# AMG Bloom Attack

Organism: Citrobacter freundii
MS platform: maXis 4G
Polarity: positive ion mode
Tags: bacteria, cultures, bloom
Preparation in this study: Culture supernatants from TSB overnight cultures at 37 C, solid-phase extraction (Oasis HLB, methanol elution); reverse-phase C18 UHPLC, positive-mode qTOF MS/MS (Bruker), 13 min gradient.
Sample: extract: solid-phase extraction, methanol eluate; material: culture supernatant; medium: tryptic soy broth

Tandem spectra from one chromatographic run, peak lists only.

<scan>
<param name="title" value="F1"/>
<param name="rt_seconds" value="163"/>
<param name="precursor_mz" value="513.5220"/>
<masses>84.082 98.103 101.116 118.139 120.135 126.112 167.193 169.210 195.201 197.218 199.199 199.235 217.233 227.206 245.227 246.233 326.320 341.856 342.339 344.339 455.473 486.496</masses>
<heights>0.148 0.090 0.086 0.122 0.342 0.128 0.072 0.090 0.133 0.122 0.135 0.157 0.310 0.227 1.000 0.091 0.078 0.077 0.232 0.283 0.213 0.073</heights>
</scan>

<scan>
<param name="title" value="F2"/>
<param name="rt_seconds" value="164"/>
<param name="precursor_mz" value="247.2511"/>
<masses>85.074 98.103 100.118 113.083 117.121 120.132 121.136 130.106 132.141 144.141 147.124 154.148 161.159 173.141 174.203 175.204 190.176 202.207 203.209 219.244 245.197 247.252</masses>
<heights>0.061 0.035 0.055 0.149 0.042 1.000 0.197 0.046 0.033 0.041 0.033 0.074 0.042 0.032 0.402 0.060 0.032 0.082 0.045 0.316 0.042 0.969</heights>
</scan>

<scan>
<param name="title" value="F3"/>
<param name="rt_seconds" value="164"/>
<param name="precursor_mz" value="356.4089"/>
<masses>84.080 120.136 126.144 130.143 132.159 162.161 179.190 197.214 197.247 198.215 199.174 207.197 209.219 225.220 239.279 240.285 243.277 244.278 245.290 282.280 338.295 356.410</masses>
<heights>0.083 0.041 0.040 0.070 0.266 0.046 0.049 0.407 0.137 0.107 0.059 0.068 0.048 0.090 0.277 0.037 1.000 0.063 0.068 0.041 0.138 0.842</heights>
</scan>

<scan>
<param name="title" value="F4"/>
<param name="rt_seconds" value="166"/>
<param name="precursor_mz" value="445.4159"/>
<masses>119.094 120.126 127.135 136.127 137.130 155.141 217.217 218.221 229.242 230.247 235.235 236.239 245.223 263.239 264.242 286.287 302.264 360.331 383.376 384.380 399.356 400.360</masses>
<heights>0.040 0.084 0.132 1.000 0.109 0.186 0.283 0.031 0.660 0.090 0.665 0.110 0.243 0.212 0.036 0.141 0.030 0.036 0.628 0.094 0.299 0.070</heights>
</scan>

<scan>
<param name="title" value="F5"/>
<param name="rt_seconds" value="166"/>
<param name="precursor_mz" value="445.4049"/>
<masses>119.091 120.122 127.132 136.124 137.128 155.137 183.216 217.212 218.214 229.237 230.241 235.229 236.232 245.216 263.234 264.237 286.277 360.323 383.367 384.370 399.346 400.350</masses>
<heights>0.058 0.106 0.130 1.000 0.094 0.152 0.051 0.260 0.048 0.626 0.081 0.657 0.091 0.269 0.188 0.036 0.135 0.043 0.639 0.109 0.347 0.066</heights>
</scan>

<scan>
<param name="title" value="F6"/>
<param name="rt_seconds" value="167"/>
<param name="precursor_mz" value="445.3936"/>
<masses>116.109 119.088 120.120 127.129 136.121 137.122 155.133 183.210 217.207 218.208 229.232 230.234 235.223 236.227 245.210 263.228 286.269 360.314 383.358 384.362 399.337 400.342</masses>
<heights>0.067 0.077 0.144 0.157 1.000 0.083 0.192 0.047 0.277 0.058 0.610 0.060 0.589 0.068 0.237 0.180 0.121 0.077 0.601 0.116 0.302 0.074</heights>
</scan>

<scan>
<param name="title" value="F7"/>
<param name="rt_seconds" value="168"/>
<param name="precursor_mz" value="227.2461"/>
<masses>85.092 86.122 95.116 98.127 114.079 114.127 115.124 129.091 141.154 149.104 169.145 171.162 180.109 182.183 182.211 183.149 183.214 199.183 199.243 200.249 211.171 227.245</masses>
<heights>0.009 0.460 0.011 0.012 0.016 0.125 0.009 0.010 0.011 0.010 0.009 0.016 0.012 0.009 0.139 0.024 0.013 0.010 0.178 0.013 0.014 1.000</heights>
</scan>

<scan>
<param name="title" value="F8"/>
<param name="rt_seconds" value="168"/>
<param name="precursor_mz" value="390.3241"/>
<masses>84.070 86.122 120.118 121.120 129.106 130.105 132.142 133.147 166.138 183.148 184.133 185.135 197.189 219.217 225.191 229.169 230.173 231.185 232.189 247.223 259.187 279.259</masses>
<heights>0.097 0.411 1.000 0.082 0.046 0.076 0.633 0.073 0.506 0.099 0.142 0.094 0.195 0.039 0.056 0.177 0.233 0.466 0.057 0.041 0.100 0.057</heights>
</scan>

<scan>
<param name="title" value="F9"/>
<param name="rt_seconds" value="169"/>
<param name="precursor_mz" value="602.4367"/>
<masses>86.121 116.103 120.114 136.114 160.097 167.128 215.147 217.195 218.198 230.180 243.149 245.199 246.204 263.213 340.230 341.233 360.295 361.298 459.338 460.340 487.343 602.437</masses>
<heights>0.077 0.557 0.251 0.073 0.092 0.371 0.076 0.965 0.129 0.077 0.078 0.530 0.100 0.121 0.816 0.129 1.000 0.197 0.492 0.109 0.367 0.111</heights>
</scan>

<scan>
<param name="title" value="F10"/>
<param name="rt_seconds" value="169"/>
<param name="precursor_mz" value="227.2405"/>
<masses>84.071 84.112 86.120 91.076 98.125 112.141 113.067 114.123 115.128 126.122 148.145 154.202 171.165 182.170 182.207 183.142 183.211 199.237 209.183 209.239 212.160 227.240</masses>
<heights>0.018 0.013 0.416 0.013 0.039 0.014 0.011 0.139 0.012 0.021 0.011 0.109 0.012 0.015 0.201 0.054 0.011 0.105 0.020 0.013 0.011 1.000</heights>
</scan>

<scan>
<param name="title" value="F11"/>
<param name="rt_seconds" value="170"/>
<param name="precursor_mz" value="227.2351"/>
<masses>86.118 87.121 107.084 114.120 115.128 126.115 143.155 154.197 155.199 168.210 171.150 180.123 181.123 181.143 181.221 182.201 183.136 183.204 199.234 200.238 213.175 227.235</masses>
<heights>0.372 0.011 0.009 0.160 0.019 0.013 0.012 0.117 0.021 0.013 0.016 0.009 0.009 0.015 0.027 0.188 0.040 0.017 0.122 0.022 0.011 1.000</heights>
</scan>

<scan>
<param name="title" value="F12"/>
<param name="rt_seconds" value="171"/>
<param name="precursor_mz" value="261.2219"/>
<masses>84.099 86.116 91.074 98.080 103.075 105.094 113.060 114.067 114.118 118.090 120.108 121.112 132.111 146.130 154.112 170.149 188.188 189.193 216.189 233.220 234.226 261.222</masses>
<heights>0.015 0.180 0.018 0.024 0.051 0.048 0.043 0.028 0.069 0.015 1.000 0.078 0.078 0.025 0.016 0.020 0.219 0.020 0.133 0.223 0.020 0.780</heights>
</scan>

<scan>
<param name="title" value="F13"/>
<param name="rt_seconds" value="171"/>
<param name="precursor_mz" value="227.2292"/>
<masses>86.117 98.118 99.060 114.117 132.068 133.106 154.187 158.154 181.139 182.139 182.199 183.101 194.128 199.230 210.168 227.227</masses>
<heights>0.703 0.038 0.040 0.185 0.043 0.048 0.052 0.055 0.081 0.036 0.140 0.045 0.057 0.188 0.114 1.000</heights>
</scan>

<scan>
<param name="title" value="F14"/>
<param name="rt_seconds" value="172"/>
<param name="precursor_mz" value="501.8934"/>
<masses>86.114 116.096 120.105 127.113 136.104 155.114 183.188 185.205 186.209 213.205 214.206 217.180 229.203 230.209 245.179 261.177 286.237 376.309 383.310 384.315 399.290 408.278</masses>
<heights>0.501 0.062 0.242 0.149 0.563 0.155 0.082 0.657 0.074 0.441 0.103 0.308 1.000 0.125 0.198 0.059 0.245 0.079 0.509 0.123 0.236 0.080</heights>
</scan>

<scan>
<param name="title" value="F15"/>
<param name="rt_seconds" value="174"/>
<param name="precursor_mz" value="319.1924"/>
<masses>86.110 118.064 120.100 133.060 160.077 172.093 178.089 187.092 205.105 206.089 207.095 208.134 217.108 255.164 273.178 274.179 275.185 301.172 304.151 317.190 317.245 319.191</masses>
<heights>0.046 0.035 0.027 0.047 0.072 0.029 0.907 0.051 0.250 0.366 0.037 0.029 0.062 0.042 1.000 0.177 0.038 0.035 0.032 0.034 0.031 0.476</heights>
</scan>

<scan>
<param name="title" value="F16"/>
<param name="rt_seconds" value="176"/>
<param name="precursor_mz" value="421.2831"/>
<masses>95.067 116.078 123.100 130.079 135.103 136.110 137.081 151.136 152.141 169.150 179.134 180.143 183.108 184.095 207.131 208.135 209.141 212.144 215.158 216.163 229.172 262.159</masses>
<heights>0.013 0.018 0.014 0.011 0.016 0.021 0.023 0.673 0.049 0.039 0.177 0.012 0.012 0.013 1.000 0.108 0.014 0.014 0.658 0.080 0.017 0.013</heights>
</scan>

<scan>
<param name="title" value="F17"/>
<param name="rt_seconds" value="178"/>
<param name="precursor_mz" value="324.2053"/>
<masses>109.081 121.081 122.091 135.098 136.106 137.076 138.082 149.076 150.085 151.092 151.130 152.131 164.098 167.123 178.080 179.124 180.128 181.140 194.141 207.121 208.124 324.205</masses>
<heights>0.018 0.039 0.015 0.012 0.016 0.120 0.020 0.011 0.083 0.045 0.145 0.031 0.012 0.037 0.052 0.335 0.046 0.011 0.011 0.324 0.029 1.000</heights>
</scan>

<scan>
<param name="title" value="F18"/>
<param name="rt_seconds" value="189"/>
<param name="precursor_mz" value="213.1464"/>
<masses>83.083 85.081 86.094 91.053 93.072 96.088 98.062 99.058 110.053 125.051 125.989 133.101 140.141 154.028 156.158 168.078 183.145 187.093 195.116 211.145 213.147</masses>
<heights>0.013 0.020 0.076 0.017 0.017 0.014 0.017 0.017 0.023 0.014 0.020 0.021 0.017 0.009 0.040 0.022 0.024 0.023 0.022 0.017 1.000</heights>
</scan>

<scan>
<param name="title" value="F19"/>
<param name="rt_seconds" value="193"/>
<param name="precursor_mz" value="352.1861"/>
<masses>84.041 84.081 86.094 123.054 130.046 137.105 149.065 161.104 165.104 179.117 180.119 193.135 207.112 235.107 236.112 260.122 297.131 306.151 307.148 346.154 350.241 352.183</masses>
<heights>0.074 0.032 0.053 0.161 0.031 0.136 0.037 0.036 0.047 0.533 0.077 0.079 0.046 1.000 0.134 0.044 0.040 0.047 0.042 0.058 0.034 0.667</heights>
</scan>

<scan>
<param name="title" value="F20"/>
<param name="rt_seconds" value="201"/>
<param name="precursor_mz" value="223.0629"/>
<masses>79.019 84.959 134.084 138.090 148.099 150.128 150.972 155.012 161.984 162.066 169.062 178.128 178.964 190.994 196.125 205.161 207.005 207.043 209.011 209.112 210.115 223.060</masses>
<heights>0.164 0.152 0.146 0.164 0.175 0.175 0.170 0.146 0.222 0.129 0.129 0.140 0.158 0.152 0.257 0.216 0.129 0.246 0.444 0.275 0.287 1.000</heights>
</scan>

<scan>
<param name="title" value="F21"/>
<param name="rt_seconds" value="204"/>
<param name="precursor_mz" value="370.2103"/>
<masses>86.095 132.055 133.042 160.050 162.065 178.061 179.065 183.149 184.153 188.047 205.066 206.055 207.055 211.144 225.163 229.155 230.158 273.134 274.139 275.140 301.131 302.133</masses>
<heights>0.155 0.019 0.019 0.096 0.022 0.645 0.056 0.158 0.024 0.075 0.031 0.497 0.044 0.070 0.021 0.551 0.072 1.000 0.116 0.038 0.509 0.086</heights>
</scan>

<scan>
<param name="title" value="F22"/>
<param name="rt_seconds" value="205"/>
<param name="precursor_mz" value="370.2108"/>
<masses>86.096 132.101 160.049 178.061 179.063 183.149 186.097 188.044 205.073 206.055 207.059 211.142 217.072 229.154 230.156 242.138 255.123 273.135 274.137 275.139 301.130 302.133</masses>
<heights>0.137 0.025 0.101 0.437 0.038 0.186 0.020 0.071 0.016 0.333 0.039 0.085 0.033 0.800 0.077 0.028 0.016 1.000 0.164 0.016 0.791 0.093</heights>
</scan>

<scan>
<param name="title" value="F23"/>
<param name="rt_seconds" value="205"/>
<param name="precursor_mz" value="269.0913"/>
<masses>96.080 116.044 140.049 167.074 168.080 179.054 181.077 182.080 195.053 195.089 196.075 207.082 214.089 216.087 223.085 224.087 241.096 242.102 251.081 263.219 264.075 269.094</masses>
<heights>0.056 0.053 0.096 0.141 0.177 0.047 0.060 0.063 0.105 0.337 0.322 0.047 0.051 0.051 0.077 0.056 0.728 0.129 0.099 0.060 0.056 1.000</heights>
</scan>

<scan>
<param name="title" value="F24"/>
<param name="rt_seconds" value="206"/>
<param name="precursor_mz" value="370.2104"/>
<masses>86.096 132.055 132.101 136.050 160.050 178.061 179.063 183.150 188.044 205.073 206.055 207.057 211.145 212.144 229.154 230.156 242.139 255.124 273.134 274.137 301.130 302.132</masses>
<heights>0.145 0.018 0.052 0.018 0.121 0.505 0.060 0.175 0.076 0.025 0.333 0.046 0.123 0.027 0.818 0.113 0.032 0.024 1.000 0.119 0.692 0.168</heights>
</scan>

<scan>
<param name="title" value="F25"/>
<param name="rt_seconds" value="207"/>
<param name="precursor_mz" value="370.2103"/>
<masses>86.094 160.050 178.060 179.064 183.149 184.071 186.098 188.044 206.055 211.144 217.070 225.160 229.154 230.158 268.129 269.135 273.135 274.136 301.128 302.130 327.174 368.212</masses>
<heights>0.229 0.176 0.631 0.047 0.192 0.044 0.044 0.075 0.316 0.140 0.070 0.042 0.664 0.153 0.056 0.067 1.000 0.103 0.840 0.143 0.054 0.053</heights>
</scan>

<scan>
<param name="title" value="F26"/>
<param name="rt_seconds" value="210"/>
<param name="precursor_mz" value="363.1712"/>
<masses>105.058 107.049 120.083 131.048 134.089 148.075 149.081 184.987 188.071 210.118 236.128 241.075 242.083 244.088 252.121 263.118 266.137 309.047 337.214 360.715 361.146 363.173</masses>
<heights>0.058 0.059 0.050 0.058 0.045 1.000 0.038 0.045 0.043 0.040 0.036 0.039 0.456 0.060 0.087 0.038 0.117 0.039 0.100 0.036 0.043 0.777</heights>
</scan>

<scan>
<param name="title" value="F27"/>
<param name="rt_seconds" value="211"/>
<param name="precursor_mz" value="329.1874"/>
<masses>86.096 94.027 98.061 117.056 118.068 145.054 148.076 149.077 152.034 169.068 171.081 174.089 186.082 208.097 209.098 247.101 284.172 287.202 292.132 323.047 327.244 329.187</masses>
<heights>0.037 0.076 0.012 0.011 0.019 0.015 0.748 0.092 0.010 0.012 0.012 0.011 0.014 0.492 0.048 0.016 0.011 0.010 0.015 0.011 0.014 1.000</heights>
</scan>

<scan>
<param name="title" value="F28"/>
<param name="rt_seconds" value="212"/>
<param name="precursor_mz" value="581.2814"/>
<masses>120.077 138.089 186.115 194.137 211.147 221.120 229.162 245.118 248.117 256.306 264.075 279.169 284.132 361.662 395.686 397.157 522.735 531.747 532.248 572.765 579.277 581.282</masses>
<heights>0.061 0.051 0.053 0.044 0.050 0.042 0.041 0.060 0.058 0.043 0.053 0.052 0.053 0.063 0.050 0.046 0.042 0.077 0.072 0.067 0.069 1.000</heights>
</scan>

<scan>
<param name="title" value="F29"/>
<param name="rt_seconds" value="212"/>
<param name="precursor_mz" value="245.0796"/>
<masses>84.041 98.061 120.079 120.115 121.082 125.064 154.071 154.093 161.081 169.135 181.092 188.101 189.140 197.048 211.118 217.134 219.068 227.129 233.913 241.005 245.078</masses>
<heights>0.168 0.489 1.000 0.204 0.124 0.212 0.548 0.183 0.124 0.168 0.453 0.175 0.146 0.190 0.139 0.307 0.277 0.110 0.204 0.131 0.737</heights>
</scan>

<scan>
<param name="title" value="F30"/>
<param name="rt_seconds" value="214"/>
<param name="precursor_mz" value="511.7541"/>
<masses>85.031 95.087 170.996 191.180 203.024 219.017 245.106 261.030 271.048 279.038 280.064 281.127 283.129 293.019 481.085 482.088 491.241 491.746 500.245 500.744 501.255 501.748</masses>
<heights>0.057 0.071 0.093 0.053 0.049 0.101 0.060 0.052 0.052 0.197 0.168 0.062 0.052 0.053 0.079 0.048 0.178 0.057 1.000 0.485 0.146 0.106</heights>
</scan>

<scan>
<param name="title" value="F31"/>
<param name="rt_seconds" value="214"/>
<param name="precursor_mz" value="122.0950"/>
<masses>105.069 106.074 106.895 122.096</masses>
<heights>1.000 0.189 0.044 0.402</heights>
</scan>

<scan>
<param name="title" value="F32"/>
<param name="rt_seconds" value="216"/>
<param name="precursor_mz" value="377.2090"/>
<masses>86.093 87.100 107.064 120.080 121.083 166.085 172.075 183.152 184.133 192.077 193.124 211.146 220.068 229.154 230.149 249.159 268.133 287.150 288.160 315.144 331.119 345.016</masses>
<heights>0.062 0.050 0.055 0.882 0.089 1.000 0.054 0.062 0.131 0.150 0.056 0.055 0.088 0.217 0.062 0.051 0.051 0.272 0.085 0.175 0.056 0.052</heights>
</scan>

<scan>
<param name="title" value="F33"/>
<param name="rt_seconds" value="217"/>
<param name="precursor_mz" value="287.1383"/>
<masses>86.094 110.070 117.073 142.098 174.123 175.108 178.137 183.089 190.123 194.088 200.106 201.107 206.124 241.138 242.152 243.156 244.084 245.087 245.129 250.085 278.118 287.141</masses>
<heights>0.142 0.119 0.119 0.075 0.054 0.069 0.088 0.062 0.093 0.060 0.058 0.073 0.101 0.067 0.377 0.114 0.054 0.127 0.056 0.058 0.056 1.000</heights>
</scan>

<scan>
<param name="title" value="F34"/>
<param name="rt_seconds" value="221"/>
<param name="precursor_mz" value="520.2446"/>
<masses>86.095 136.079 147.044 211.149 221.168 229.156 249.159 250.166 258.097 267.109 291.112 305.163 307.074 308.094 325.089 333.143 362.149 364.169 463.704 464.199 464.706 520.243</masses>
<heights>0.028 0.062 0.029 0.031 0.024 0.025 0.060 0.033 0.041 0.039 0.023 0.023 0.034 0.026 0.021 0.023 0.026 0.022 0.423 0.232 0.099 1.000</heights>
</scan>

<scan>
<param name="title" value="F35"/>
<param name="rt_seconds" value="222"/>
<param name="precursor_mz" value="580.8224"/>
<masses>86.098 101.069 120.082 129.068 131.114 179.154 183.116 187.122 199.109 207.150 208.153 217.132 227.104 228.107 229.151 235.145 236.149 254.155 344.183 345.184 409.235 455.264</masses>
<heights>0.073 0.033 0.075 0.033 0.034 0.098 0.032 0.041 0.054 0.266 0.050 0.040 0.112 0.035 0.051 1.000 0.147 0.042 0.273 0.080 0.040 0.092</heights>
</scan>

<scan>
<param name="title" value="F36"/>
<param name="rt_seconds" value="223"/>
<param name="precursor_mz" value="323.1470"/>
<masses>84.076 107.062 114.054 116.071 123.080 125.069 146.085 158.091 177.053 186.064 191.114 197.134 212.195 218.126 225.057 251.132 276.188 289.104 296.084 297.173 299.091 323.149</masses>
<heights>0.092 0.075 0.101 0.086 0.086 0.078 0.075 0.080 0.080 0.080 0.098 0.092 0.092 0.080 0.086 0.095 0.078 0.106 0.095 0.080 0.106 1.000</heights>
</scan>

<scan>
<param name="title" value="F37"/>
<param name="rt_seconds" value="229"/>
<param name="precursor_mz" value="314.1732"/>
<masses>98.097 109.063 113.093 137.027 148.031 163.092 164.055 188.068 194.098 197.126 207.018 214.059 215.072 216.079 227.106 241.072 243.096 269.133 271.089 289.097 294.176 314.174</masses>
<heights>0.049 0.049 0.046 0.067 0.046 0.052 0.047 0.062 0.072 0.046 0.052 0.046 0.088 0.046 0.054 0.059 0.128 0.049 0.129 0.144 0.051 1.000</heights>
</scan>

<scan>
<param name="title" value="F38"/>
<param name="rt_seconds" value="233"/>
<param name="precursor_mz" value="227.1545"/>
<masses>80.048 86.094 99.987 106.048 121.084 125.069 131.028 134.015 139.086 149.085 154.074 157.102 167.086 181.097 181.983 186.958 190.964 205.090 208.130 210.131 211.116 227.156</masses>
<heights>0.074 0.088 0.091 0.043 0.136 0.054 0.082 0.065 0.043 0.085 0.119 0.054 0.054 0.159 0.088 0.057 0.071 0.099 0.062 0.068 0.173 1.000</heights>
</scan>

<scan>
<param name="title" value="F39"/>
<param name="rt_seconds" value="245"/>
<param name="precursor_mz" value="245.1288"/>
<masses>86.089 120.082 135.103 148.071 152.107 153.031 154.071 155.072 166.060 172.110 174.113 181.095 182.103 194.909 198.200 199.128 201.087 215.065 223.030 224.081 230.038 245.132</masses>
<heights>0.135 0.430 0.085 0.094 0.121 0.090 0.161 0.085 0.117 0.103 0.085 0.179 0.085 0.103 0.135 0.103 0.135 0.099 0.251 0.166 0.117 1.000</heights>
</scan>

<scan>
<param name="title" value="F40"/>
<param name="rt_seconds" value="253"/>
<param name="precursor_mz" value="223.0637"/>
<masses>133.084 145.069 152.093 155.117 174.021 182.122 191.002 192.002 195.005 196.981 199.089 200.967 209.006 211.212 220.053 223.063</masses>
<heights>0.514 0.486 1.000 0.857 0.800 0.571 0.600 0.829 0.514 0.714 0.571 0.486 0.486 0.914 0.514 0.943</heights>
</scan>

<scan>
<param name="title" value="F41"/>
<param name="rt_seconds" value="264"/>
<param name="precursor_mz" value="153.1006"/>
<masses>80.050 86.097 110.060 118.942 123.086 123.111 135.095 136.033 136.058 136.094 137.085 151.085 153.100</masses>
<heights>0.087 0.058 0.058 0.048 0.087 0.075 0.163 0.052 0.042 0.042 0.060 0.054 1.000</heights>
</scan>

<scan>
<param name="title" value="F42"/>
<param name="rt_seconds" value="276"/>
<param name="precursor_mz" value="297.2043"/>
<masses>131.088 146.095 158.188 159.068 166.161 173.072 184.821 189.069 191.905 192.910 194.058 202.057 228.052 229.181 232.960 235.916 239.140 246.943 257.203 257.251 271.096 279.230</masses>
<heights>0.367 0.633 0.429 0.653 0.551 0.408 0.367 0.653 0.551 0.531 0.571 0.714 0.429 0.551 0.571 0.510 0.551 0.367 0.449 1.000 0.367 0.449</heights>
</scan>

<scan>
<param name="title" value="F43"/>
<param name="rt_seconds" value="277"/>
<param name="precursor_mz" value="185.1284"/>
<masses>86.095 104.982 109.088 112.115 114.092 123.085 125.964 130.076 133.974 143.927 149.008 156.125 157.136 160.998 161.073 163.936 167.024 170.077 174.045 178.983 182.089 185.130</masses>
<heights>0.297 0.250 0.156 0.219 0.234 0.211 0.156 0.305 0.195 0.195 0.164 0.180 0.406 0.273 0.258 0.211 0.273 0.273 0.195 0.242 0.250 1.000</heights>
</scan>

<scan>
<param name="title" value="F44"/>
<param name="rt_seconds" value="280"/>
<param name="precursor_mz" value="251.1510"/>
<masses>79.054 82.052 83.062 84.031 86.088 110.072 123.056 133.065 139.116 152.067 154.070 158.998 161.108 166.057 167.113 178.136 193.122 229.856 232.096 237.134 243.084 251.151</masses>
<heights>0.114 0.089 0.076 0.092 0.070 0.484 0.076 0.082 0.127 0.076 0.073 0.076 0.073 0.171 0.244 0.244 0.101 0.108 0.079 0.066 0.092 1.000</heights>
</scan>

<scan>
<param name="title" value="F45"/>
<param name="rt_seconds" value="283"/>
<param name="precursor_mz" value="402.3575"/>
<masses>83.088 85.101 101.094 110.071 132.047 149.073 160.078 171.113 201.115 214.998 221.084 261.072 283.264 284.266 285.267 308.983 309.022 309.207 338.357 368.007 382.994 402.360</masses>
<heights>0.026 0.025 0.023 0.024 0.027 0.025 0.028 0.025 0.028 0.025 0.025 0.026 0.628 0.261 0.026 0.024 0.027 0.029 0.025 0.029 0.026 1.000</heights>
</scan>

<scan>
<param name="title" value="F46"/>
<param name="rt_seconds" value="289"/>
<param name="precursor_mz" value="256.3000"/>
<masses>81.038 111.122 117.089 131.001 135.115 136.006 149.095 160.017 168.115 195.123 196.121 198.134 201.059 203.079 211.087 211.143 223.044 245.044 254.164 256.301</masses>
<heights>0.067 0.073 0.052 0.162 0.061 0.076 0.067 0.061 0.052 0.141 0.113 0.095 0.070 0.076 0.076 0.070 0.052 0.064 0.070 1.000</heights>
</scan>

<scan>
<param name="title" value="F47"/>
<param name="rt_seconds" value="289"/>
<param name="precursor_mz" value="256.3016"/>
<masses>85.102 111.081 150.131 168.117 175.097 194.954 202.080 217.039 233.129 240.039 256.300</masses>
<heights>0.142 0.113 0.064 0.038 0.075 0.084 0.107 0.064 0.081 0.072 1.000</heights>
</scan>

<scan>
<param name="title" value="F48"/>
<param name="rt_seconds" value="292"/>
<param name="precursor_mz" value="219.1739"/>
<masses>111.110 118.088 119.082 120.081 135.083 137.895 137.924 145.084 149.060 149.124 150.133 158.036 158.059 163.116 175.111 194.081 198.960 203.141 208.111 219.175</masses>
<heights>0.072 0.161 0.079 0.062 0.096 0.068 0.055 0.103 0.072 0.096 0.137 0.072 0.065 0.072 0.079 0.096 0.062 0.062 0.048 1.000</heights>
</scan>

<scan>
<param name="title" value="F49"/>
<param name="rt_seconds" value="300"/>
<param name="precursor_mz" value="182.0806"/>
<masses>78.033 100.892 110.072 113.963 120.079 121.074 123.100 125.069 127.126 138.066 143.960 153.135 154.139 155.119 156.124 160.062 161.070 164.063 165.094 165.965 169.043 182.083</masses>
<heights>0.078 0.061 0.214 0.064 0.084 0.151 0.061 0.075 0.104 0.125 0.067 0.278 0.087 0.197 0.061 0.078 0.064 0.104 0.061 0.075 0.093 1.000</heights>
</scan>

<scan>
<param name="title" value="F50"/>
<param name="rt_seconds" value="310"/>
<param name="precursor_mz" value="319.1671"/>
<masses>82.042 84.044 116.068 129.102 198.132 204.121 212.096 228.028 231.998 253.089 259.035 261.112 271.103 273.132 283.137 285.117 287.144 297.065 299.088 310.025 310.896 319.169</masses>
<heights>0.063 0.099 0.069 0.090 0.063 0.066 0.072 0.066 0.069 0.066 0.057 0.081 0.063 0.051 0.057 0.120 0.057 0.069 0.051 0.054 0.051 1.000</heights>
</scan>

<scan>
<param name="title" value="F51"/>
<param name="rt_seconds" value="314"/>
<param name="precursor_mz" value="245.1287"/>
<masses>79.058 84.960 98.060 106.082 120.079 124.087 147.052 154.076 167.977 168.825 179.978 181.093 185.123 202.897 203.122 207.017 218.133 221.153 223.028 239.089 243.116 245.130</masses>
<heights>0.092 0.110 0.583 0.078 1.000 0.096 0.147 0.229 0.096 0.188 0.119 0.395 0.106 0.092 0.115 0.092 0.119 0.142 0.119 0.083 0.147 0.931</heights>
</scan>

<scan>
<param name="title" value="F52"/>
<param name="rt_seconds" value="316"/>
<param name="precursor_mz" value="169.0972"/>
<masses>96.081 98.038 109.078 113.057 113.109 124.120 126.084 132.070 133.075 138.109 141.096 150.104 157.063 167.006 169.098</masses>
<heights>0.148 0.118 0.167 0.158 0.108 0.094 0.074 0.108 0.167 0.103 0.054 0.113 0.054 0.148 1.000</heights>
</scan>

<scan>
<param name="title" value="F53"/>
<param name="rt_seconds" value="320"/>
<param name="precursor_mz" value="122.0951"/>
<masses>79.055 104.009 105.070 122.094</masses>
<heights>0.109 0.049 1.000 0.181</heights>
</scan>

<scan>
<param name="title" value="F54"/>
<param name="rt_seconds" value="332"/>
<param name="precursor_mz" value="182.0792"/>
<masses>112.081 123.088 126.054 127.125 135.089 137.061 138.072 140.071 140.948 153.145 155.113 156.024 156.063 156.134 157.010 163.055 163.903 164.070 169.055 182.081</masses>
<heights>0.090 0.056 0.062 0.142 0.066 0.142 0.184 0.097 0.094 0.194 0.087 0.059 0.052 0.087 0.111 0.135 0.073 0.208 0.087 1.000</heights>
</scan>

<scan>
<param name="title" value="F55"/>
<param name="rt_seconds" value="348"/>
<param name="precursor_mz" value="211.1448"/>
<masses>85.980 86.095 87.098 97.074 98.065 114.093 138.131 140.144 143.088 154.076 155.074 155.149 165.137 166.136 183.152 185.073 185.169 189.086 194.108 194.150 196.080 211.145</masses>
<heights>0.012 0.154 0.014 0.019 0.023 0.033 0.033 0.030 0.018 0.071 0.024 0.021 0.014 0.014 0.074 0.014 0.015 0.019 0.014 0.017 0.018 1.000</heights>
</scan>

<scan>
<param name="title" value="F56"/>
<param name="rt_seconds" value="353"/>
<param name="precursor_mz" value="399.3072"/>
<masses>166.082 177.165 181.075 183.019 190.904 203.051 209.047 210.190 211.149 213.090 214.910 252.028 262.037 270.173 294.207 300.001 325.892 349.651 369.152 379.294 384.084 399.309</masses>
<heights>0.082 0.113 0.088 0.085 0.091 0.079 0.076 0.141 0.157 0.076 0.104 0.076 0.079 0.094 0.088 0.091 0.094 0.082 0.079 0.079 0.091 1.000</heights>
</scan>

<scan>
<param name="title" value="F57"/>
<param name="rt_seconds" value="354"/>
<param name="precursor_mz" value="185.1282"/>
<masses>86.095 98.056 102.023 114.086 114.949 115.965 133.040 139.997 143.959 148.964 148.986 149.009 149.813 151.173 160.032 161.966 166.199 170.096 171.978 173.084 174.987 185.130</masses>
<heights>0.128 0.136 0.102 0.060 0.089 0.085 0.128 0.157 0.068 0.089 0.128 0.106 0.166 0.089 0.098 0.089 0.132 0.128 0.072 0.115 0.077 1.000</heights>
</scan>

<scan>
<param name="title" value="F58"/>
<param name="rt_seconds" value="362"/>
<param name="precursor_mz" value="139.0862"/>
<masses>79.021 108.068 121.059 121.077 122.083 139.084</masses>
<heights>0.046 0.076 0.046 0.231 0.060 1.000</heights>
</scan>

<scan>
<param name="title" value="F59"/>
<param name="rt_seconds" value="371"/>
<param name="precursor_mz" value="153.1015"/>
<masses>111.040 125.068 130.017 135.091 136.017 136.100 147.029 153.104</masses>
<heights>0.089 0.064 0.047 0.305 0.093 0.178 0.093 1.000</heights>
</scan>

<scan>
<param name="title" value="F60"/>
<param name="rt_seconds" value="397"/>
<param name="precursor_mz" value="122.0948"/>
<masses>79.052 105.070 109.018 122.095</masses>
<heights>0.074 1.000 0.058 0.229</heights>
</scan>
